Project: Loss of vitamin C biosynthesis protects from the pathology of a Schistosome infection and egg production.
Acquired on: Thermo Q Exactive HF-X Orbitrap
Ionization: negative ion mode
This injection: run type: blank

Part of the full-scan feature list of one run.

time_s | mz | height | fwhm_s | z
654 | 169.993 | 5.0e4 | 10 | -
654 | 90.010 | 4.8e4 | 13 | -
655 | 125.900 | 1.4e5 | 56 | -
655 | 305.023 | 5.9e4 | 16 | -
656 | 135.971 | 9.3e5 | 17 | -
656 | 189.040 | 1.1e5 | 6 | -
656 | 99.045 | 5.1e4 | 36 | -
657 | 156.991 | 1.6e6 | 17 | -
657 | 310.979 | 5.8e4 | 14 | -
658 | 165.059 | 3.1e5 | 23 | -
658 | 191.014 | 1.6e5 | 6 | -
658 | 360.932 | 5.4e4 | 41 | -
658 | 155.066 | 5.1e4 | 15 | -
659 | 293.997 | 5.3e5 | 20 | -
659 | 371.974 | 1.7e5 | 29 | -
659 | 147.030 | 1.3e5 | 9 | -
659 | 95.980 | 1.1e5 | 85 | -
659 | 344.958 | 9.4e4 | 28 | -
659 | 295.993 | 9.0e4 | 17 | -
661 | 154.966 | 9.8e5 | 8 | -
661 | 372.971 | 8.3e5 | 20 | 1
661 | 85.029 | 1.7e5 | 32 | -
661 | 132.982 | 8.9e4 | 68 | -
661 | 213.002 | 6.7e4 | 8 | -
661 | 156.961 | 5.4e4 | 8 | -
662 | 165.023 | 2.1e5 | 24 | -
662 | 168.999 | 1.0e5 | 15 | -
662 | 141.019 | 7.6e4 | 14 | -
662 | 96.977 | 7.4e4 | 8 | -
662 | 156.030 | 5.6e4 | 58 | -
662 | 163.051 | 5.3e4 | 24 | -
662 | 141.030 | 4.8e4 | 35 | -
663 | 99.007 | 7.1e5 | 8 | -
663 | 191.070 | 2.0e5 | 13 | -
663 | 273.010 | 1.2e5 | 14 | -
663 | 137.996 | 1.2e5 | 159 | -
663 | 191.026 | 6.2e4 | 19 | -
664 | 131.082 | 2.3e5 | 14 | -
664 | 141.056 | 6.5e4 | 36 | -
664 | 151.061 | 5.8e4 | 51 | -
